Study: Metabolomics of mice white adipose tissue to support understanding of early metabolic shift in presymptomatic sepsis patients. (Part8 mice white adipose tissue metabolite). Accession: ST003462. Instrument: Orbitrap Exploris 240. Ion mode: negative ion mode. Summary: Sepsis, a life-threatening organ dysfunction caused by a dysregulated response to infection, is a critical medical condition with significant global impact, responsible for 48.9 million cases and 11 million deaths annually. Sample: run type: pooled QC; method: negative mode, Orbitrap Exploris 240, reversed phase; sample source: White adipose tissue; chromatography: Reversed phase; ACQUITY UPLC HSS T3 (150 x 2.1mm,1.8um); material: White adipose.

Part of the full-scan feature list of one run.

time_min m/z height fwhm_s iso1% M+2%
6.49 332.165 4.9e4 6 - -
6.50 456.294 9.7e4 3 - -
6.51 390.002 7.6e4 3 - -
6.51 271.166 6.7e4 4 - -
6.52 388.005 1.1e5 3 - -
6.52 385.246 8.1e4 4 - -
6.52 400.031 7.8e4 3 - -
6.52 257.049 5.8e4 2 - -
6.52 499.239 3.6e4 3 - -
6.54 137.024 7.5e4 3 - -
6.54 358.198 5.1e4 3 - -
6.55 785.898 1.1e5 3 35 -
6.55 599.274 6.8e4 3 88 -
6.55 406.199 6.4e4 3 - -
6.56 169.925 7.1e4 72 - -
6.56 343.199 6.6e4 3 - -
6.56 892.107 4.1e4 3 - -
6.57 302.151 1.8e5 3 - -
6.57 330.204 1.2e5 3 - -
6.58 313.955 3.7e4 9 - -
6.59 378.065 2.0e5 3 - -
6.59 380.062 6.7e4 3 - -
6.60 300.193 1.0e5 3 - -
6.60 368.036 7.9e4 3 - -
6.60 391.199 6.1e4 3 - -
6.60 763.891 4.1e4 3 - -
6.61 371.266 7.2e4 3 - -
6.61 133.907 6.2e4 31 - -
6.61 303.926 4.3e4 7 - -
6.61 644.307 4.0e4 4 - -
6.63 399.273 1.1e5 3 - -
6.63 185.082 3.7e4 3 - -
6.64 192.067 1.0e5 3 - -
6.64 245.887 5.2e4 61 - -
6.64 259.130 3.1e4 3 - -
6.65 195.874 6.9e4 61 - -
6.65 357.214 6.5e4 3 - -
6.66 873.938 1.6e5 3 86 -
6.66 371.230 9.4e4 3 - -
6.66 316.188 9.0e4 3 - -
6.66 159.066 6.2e4 3 - -
6.66 485.223 4.7e4 4 - -
6.66 191.932 3.2e4 15 - -
6.67 344.183 7.5e4 4 - -
6.67 211.018 6.9e4 3 - -
6.67 435.225 4.9e4 3 - -
6.68 388.094 1.4e5 3 - -
6.68 378.065 1.0e5 3 - -
6.68 408.178 3.2e4 3 - -
6.69 341.935 1.5e5 6 - -
6.69 358.198 1.2e5 3 - -
6.69 225.008 1.1e5 8 - -
6.69 357.011 4.4e4 7 - -
6.69 333.904 4.3e4 7 - -
6.70 149.887 1.5e5 66 - -
6.70 330.204 1.3e5 3 - -
6.70 295.112 1.0e5 3 - -
6.71 134.914 3.8e4 62 - -
6.74 331.907 1.2e5 6 21 -
6.74 350.172 1.0e5 5 - -
6.74 316.167 8.2e4 3 - -
6.74 646.848 7.8e4 3 81 -
6.74 405.251 4.5e4 3 - -
6.74 364.188 3.2e4 5 - -
6.75 121.029 1.2e5 4 - -
6.75 452.238 8.9e4 3 - -
6.75 401.241 7.6e4 3 - -
6.75 374.222 7.5e4 3 - -
6.75 371.230 4.3e4 3 - -
6.75 384.251 3.7e4 3 - -
6.75 334.177 3.6e4 4 - -
6.76 207.012 8.7e4 3 - -
6.77 422.078 1.5e5 3 - -
6.77 412.049 8.6e4 3 - -
6.77 151.884 5.4e4 43 - -
6.78 168.989 6.4e4 4 - -
6.78 387.941 5.0e4 3 - -
6.78 377.912 3.2e4 3 - -
6.79 762.396 1.0e5 3 - -
6.79 321.095 8.9e4 3 - -
6.79 159.066 5.3e4 5 - -
6.79 435.088 5.2e4 3 - -
6.79 115.076 4.1e4 3 - -
6.79 399.261 3.5e4 4 - -
6.80 513.255 1.7e5 3 24 -
6.80 929.802 7.6e4 3 - -
6.80 462.257 6.4e4 3 - -
6.80 929.134 4.3e4 3 - -
6.80 314.172 4.3e4 3 - -
6.80 445.267 4.0e4 3 - -
6.81 442.217 1.7e5 3 - -
6.81 146.961 8.8e4 140 - -
6.81 234.924 8.7e4 87 - -
6.81 316.167 7.3e4 3 - -
6.81 219.951 4.5e4 78 - -
6.81 392.219 4.2e4 3 - -
6.82 243.890 1.3e5 83 - -
6.82 253.919 1.2e5 69 - -
6.82 271.065 5.6e4 3 - -
6.82 371.230 5.3e4 8 - -
6.82 250.884 5.1e4 62 - -
6.84 314.209 1.9e5 3 - -
6.84 428.201 8.7e4 3 - -
6.84 331.036 8.3e4 3 - -
6.84 377.042 7.5e4 2 - -
6.84 367.013 6.9e4 2 - -
6.84 402.021 5.3e4 3 - -
6.85 412.049 1.5e5 3 - -
6.85 236.979 1.1e5 4 - -
6.85 300.193 7.7e4 3 - -
6.85 230.140 6.1e4 2 - -
6.85 414.047 5.6e4 3 - -
6.85 247.119 4.5e4 3 - -
6.85 377.081 3.8e4 3 - -
6.86 301.914 1.9e5 3 - -
6.86 357.948 1.8e5 3 - -
6.86 311.943 1.6e5 3 - -
6.86 347.919 1.3e5 3 - -
6.86 329.953 1.2e5 3 - -
6.86 303.913 8.0e4 8 - -
6.86 328.995 7.4e4 3 - -
6.86 499.239 6.6e4 3 - -
6.86 337.890 5.2e4 3 - -
6.86 367.907 3.2e4 37 - -
6.87 340.224 5.6e4 3 - -
6.87 349.916 4.2e4 3 - -
6.88 179.035 4.7e4 3 - -
6.88 154.974 4.0e4 82 - -
6.89 357.214 9.5e4 3 - -
6.90 357.128 2.0e5 3 20 -
6.90 243.135 1.3e5 3 - -
6.90 131.071 1.1e5 5 - -
6.90 314.209 9.9e4 5 - -
6.90 330.204 9.3e4 3 - -
6.90 198.114 7.5e4 3 - -
6.90 362.208 7.3e4 3 - -
6.90 279.112 6.1e4 3 - -
6.91 311.140 1.8e5 3 - -
6.91 346.180 8.6e4 3 - -
6.91 454.267 6.7e4 3 - -
6.91 651.315 3.4e4 3 - -
6.92 360.196 8.8e4 3 - -
6.94 462.186 1.5e5 3 - -
6.94 316.167 9.9e4 3 - -
6.94 271.929 6.2e4 57 - -
6.94 101.981 5.4e4 51 - -
6.94 547.239 4.4e4 3 - -
6.95 274.166 8.3e4 3 - -
6.96 384.175 1.7e5 3 - -
6.96 159.916 1.1e5 59 - -
6.96 333.178 1.0e5 3 - -
6.96 306.159 5.4e4 3 - -
6.96 433.246 5.0e4 3 - -
6.96 316.188 4.1e4 3 - -
6.96 102.933 3.8e4 3 - -
6.97 514.325 8.7e4 3 - -
6.97 487.306 6.3e4 3 - -
6.97 378.203 5.8e4 5 - -
6.97 565.322 5.0e4 3 - -
6.97 763.396 4.4e4 3 - -
6.97 372.214 4.4e4 3 - -
6.97 510.312 3.6e4 3 - -
6.98 527.270 9.7e4 3 - -
6.98 344.219 5.5e4 3 - -
6.98 449.255 4.2e4 3 - -
6.98 364.188 3.7e4 3 - -
6.99 280.952 1.1e5 3 - -
7.00 172.098 1.8e5 3 - -
7.00 456.233 1.6e5 3 - -
7.00 127.076 9.0e4 3 - -
7.00 318.192 8.7e4 3 - -
7.00 196.025 8.7e4 3 - -
7.00 334.178 5.6e4 3 - -
7.00 358.198 5.1e4 3 - -
7.00 378.217 4.6e4 3 - -
7.00 405.235 3.3e4 5 - -
7.01 199.043 8.8e4 3 - -
7.01 415.235 7.2e4 2 - -
7.01 103.040 6.1e4 4 - -
7.01 163.040 4.9e4 3 - -
7.01 111.082 4.5e4 3 - -
7.02 180.989 1.4e5 4 - -
7.02 137.024 7.0e4 3 - -
7.02 261.134 5.2e4 3 - -
7.04 84.991 3.4e4 33 - -
7.05 374.211 1.3e5 5 18 -
7.05 274.112 7.9e4 3 - -
7.05 488.205 6.3e4 3 - -
7.05 241.054 5.3e4 3 - -
7.05 152.978 5.0e4 62 - -
7.05 387.941 4.4e4 3 - -
7.05 324.007 4.4e4 3 - -
7.05 102.934 3.8e4 7 - -
7.05 377.912 3.4e4 3 - -
7.05 333.156 3.2e4 7 - -
7.06 557.331 2.1e5 3 - -
7.06 334.036 5.8e4 3 - -
7.06 201.113 5.6e4 3 - -
7.06 157.087 5.2e4 4 - -
7.07 376.224 1.3e5 3 23 -
7.07 364.188 1.0e5 3 - -
7.07 182.989 9.4e4 8 - -
7.07 217.108 8.6e4 3 - -
7.07 514.325 7.7e4 3 - -
7.07 487.306 6.4e4 3 - -
7.07 499.239 6.0e4 3 - -
7.07 497.335 4.6e4 3 - -
7.07 421.223 4.6e4 3 - -
7.07 490.217 4.5e4 3 - -
7.07 392.183 4.1e4 3 - -
7.08 285.080 5.7e4 3 - -
7.09 825.419 1.6e5 3 92 -
7.09 255.088 6.6e4 3 - -
7.09 175.098 4.7e4 3 - -
7.10 230.986 1.2e5 3 - -
7.10 119.908 9.7e4 14 - -
7.10 134.895 6.1e4 3 - -
7.10 561.255 5.9e4 3 - -
7.10 99.926 5.1e4 9 - -
7.10 483.238 4.7e4 3 - -
7.10 294.982 4.4e4 3 - -
7.10 257.103 4.2e4 4 - -
7.10 147.947 3.5e4 26 - -
7.10 510.258 3.2e4 3 - -
7.11 447.261 3.5e4 5 - -
7.14 213.015 5.9e4 5 - -
7.14 303.138 5.6e4 3 - -
7.16 498.330 1.0e5 3 - -
7.16 372.214 8.9e4 3 - -
7.16 243.124 7.7e4 5 - -
7.17 356.255 1.4e5 7 22 -
7.17 343.140 1.1e5 3 - -
7.17 470.249 6.6e4 7 - -
7.17 297.134 4.3e4 3 - -
7.17 411.127 4.1e4 3 - -
7.17 193.051 3.3e4 5 - -
7.18 376.224 1.1e5 3 - -
7.18 398.191 6.8e4 3 - -
7.18 195.103 5.6e4 3 - -
7.18 151.113 4.2e4 4 - -
7.18 347.193 4.0e4 3 - -
7.18 219.066 3.1e4 3 - -
7.19 415.235 1.1e5 3 - -
7.19 504.233 5.8e4 3 32 -
7.19 142.914 5.2e4 7 - -
7.19 391.244 4.9e4 4 - -
7.19 163.897 4.8e4 9 - -
7.19 186.904 3.6e4 3 - -
7.20 133.907 4.3e4 4 - -
7.21 335.111 7.1e4 3 - -
7.24 183.005 1.6e5 3 - -
7.24 167.108 8.3e4 3 - -
7.24 102.934 5.7e4 11 - -
7.24 121.029 5.6e4 6 - -
7.24 294.982 4.5e4 3 - -
7.24 230.986 3.6e4 5 - -
7.25 185.082 1.7e5 4 - -
7.25 360.239 6.4e4 3 - -
7.26 390.240 1.9e5 4 - -
7.26 243.124 1.1e5 4 - -
7.26 249.032 9.7e4 3 - -
7.27 301.932 1.4e5 3 - -
7.27 247.963 5.8e4 3 - -
7.27 322.941 5.3e4 3 - -
7.27 289.906 4.9e4 3 - -
7.27 410.896 4.8e4 4 - -
7.27 307.968 4.7e4 3 - -
7.27 205.035 4.6e4 13 - -
7.27 281.010 4.5e4 3 - -
7.28 125.097 1.7e5 3 - -
7.28 242.038 1.4e5 3 - -
7.28 209.079 8.8e4 2 - -
7.28 287.023 7.7e4 3 - -
7.28 332.020 6.8e4 3 - -
7.28 299.096 6.5e4 3 - -
7.28 276.994 3.5e4 3 - -
7.29 329.927 1.5e5 3 22 41
7.29 287.044 1.3e5 3 - -
7.29 225.008 9.8e4 4 - -
7.29 243.036 9.2e4 3 - -
7.29 277.016 5.5e4 3 - -
7.29 355.010 4.6e4 3 - -
7.29 337.961 4.0e4 3 - -
7.30 155.071 4.6e4 3 - -
7.31 102.934 4.7e4 6 - -
7.31 231.124 3.3e4 5 - -
7.32 348.051 1.2e5 3 - -
7.32 271.166 6.3e4 3 - -
7.32 338.023 5.8e4 3 - -
7.32 255.070 5.3e4 3 - -
7.32 362.031 3.1e4 3 - -
7.34 717.395 8.7e4 3 - -
7.34 275.150 3.5e4 3 - -
7.35 145.087 7.9e4 5 - -
7.36 303.145 7.1e4 3 - -
7.37 415.954 8.9e4 3 - -
7.37 300.026 8.0e4 4 - -
7.37 431.030 5.5e4 3 - -
7.37 301.023 5.1e4 4 - -
7.37 375.025 3.6e4 5 - -
7.37 255.124 3.4e4 5 - -
7.38 357.196 1.2e5 3 - -
7.38 102.934 5.6e4 3 - -
7.38 389.182 3.9e4 3 - -
7.39 255.062 1.1e5 3 - -
7.39 371.255 6.7e4 3 - -
7.39 199.098 4.4e4 5 - -
7.40 287.198 1.9e5 3 - -
7.40 225.025 1.7e5 4 - -
7.40 625.430 1.5e5 3 - -
7.40 357.966 1.3e5 3 - -
7.40 688.426 9.2e4 2 - -
7.40 661.407 8.9e4 3 - -
7.40 671.436 8.8e4 3 - -
7.40 383.966 8.1e4 3 - -
7.40 242.038 6.4e4 3 - -
7.40 243.036 4.5e4 3 - -
7.41 185.082 9.3e4 4 - -
7.41 271.119 3.3e4 6 - -
7.42 210.077 8.2e4 3 - -
7.44 265.108 5.7e4 3 - -
7.44 251.129 4.5e4 4 - -
7.45 313.112 3.1e4 3 - -
7.46 257.140 3.2e4 4 - -
7.47 102.934 5.6e4 5 - -
7.49 165.979 1.7e5 3 - -
7.49 112.989 5.4e4 2 - -
7.49 159.103 4.9e4 5 - -
7.51 168.103 6.8e4 3 - -
7.51 287.045 4.2e4 4 - -
7.52 231.103 6.2e4 3 - -
7.53 269.085 6.9e4 3 - -
7.53 191.932 3.2e4 27 - -
7.55 188.951 1.5e5 3 - -
7.55 190.949 1.3e5 2 - -
7.55 144.962 1.1e5 3 - -
7.55 185.118 9.2e4 3 - -
7.56 294.065 6.6e4 3 - -
7.57 102.934 5.6e4 6 - -
7.57 152.978 4.2e4 43 - -
7.58 152.035 1.1e5 4 - -
7.58 417.213 5.9e4 4 - -
7.58 389.949 5.7e4 11 - -
7.58 265.108 3.2e4 5 - -
7.59 134.988 1.6e5 3 - -
7.59 287.150 4.5e4 5 - -
7.61 102.933 7.8e4 3 - -
7.61 159.103 4.4e4 3 - -
7.63 221.082 8.6e4 3 - -
7.63 101.981 5.2e4 39 - -
7.63 511.819 3.6e4 11 - -
7.63 539.825 3.3e4 24 - -
7.64 399.977 1.4e5 11 30 -
7.64 403.953 4.5e4 11 - -
7.64 318.872 3.4e4 5 - -
7.64 395.892 3.2e4 13 - -
7.66 146.935 3.7e4 6 - -
7.66 241.145 3.4e4 8 - -
7.66 239.129 3.4e4 5 - -
7.67 384.861 8.0e4 69 - -
7.67 102.957 3.7e4 82 - -
7.68 299.198 2.0e5 3 - -
7.68 431.229 1.4e5 4 - -
7.68 413.191 5.4e4 3 - -
7.68 321.872 3.2e4 57 - -
7.69 197.963 1.2e5 56 - -
7.69 329.085 9.4e4 3 - -
7.69 392.894 4.0e4 20 - -
7.69 373.045 3.4e4 5 - -
7.70 489.973 4.2e4 9 - -
7.72 387.099 1.7e5 3 - -
7.72 199.134 1.2e5 3 - -
7.72 249.113 6.7e4 4 - -
7.72 173.118 6.6e4 7 - -
7.72 377.070 6.6e4 3 - -
7.72 312.172 3.1e4 11 - -
7.73 426.952 1.9e5 3 27 -
7.73 476.776 1.9e5 96 - -
7.73 411.980 1.7e5 3 - -
7.73 429.051 1.3e5 3 - -
7.73 299.044 1.3e5 3 - -
7.73 315.058 1.2e5 3 - -
7.73 457.982 1.1e5 3 - -
7.73 223.028 1.1e5 3 - -
7.73 481.962 7.4e4 3 - -
7.73 103.920 4.1e4 13 - -
7.73 385.021 3.9e4 5 - -
7.73 227.129 3.8e4 3 - -
7.73 171.947 3.6e4 13 - -
7.73 256.921 3.5e4 14 - -
7.73 489.825 3.2e4 26 - -
7.74 281.027 1.6e5 3 - -
7.74 329.234 8.8e4 5 - -
7.74 102.934 7.4e4 7 - -
7.74 368.977 5.9e4 3 - -
7.74 305.870 4.2e4 17 - -
7.74 175.962 4.0e4 13 - -
7.74 160.976 3.9e4 43 - -
7.74 175.910 3.9e4 10 - -
7.74 556.720 3.9e4 21 - -
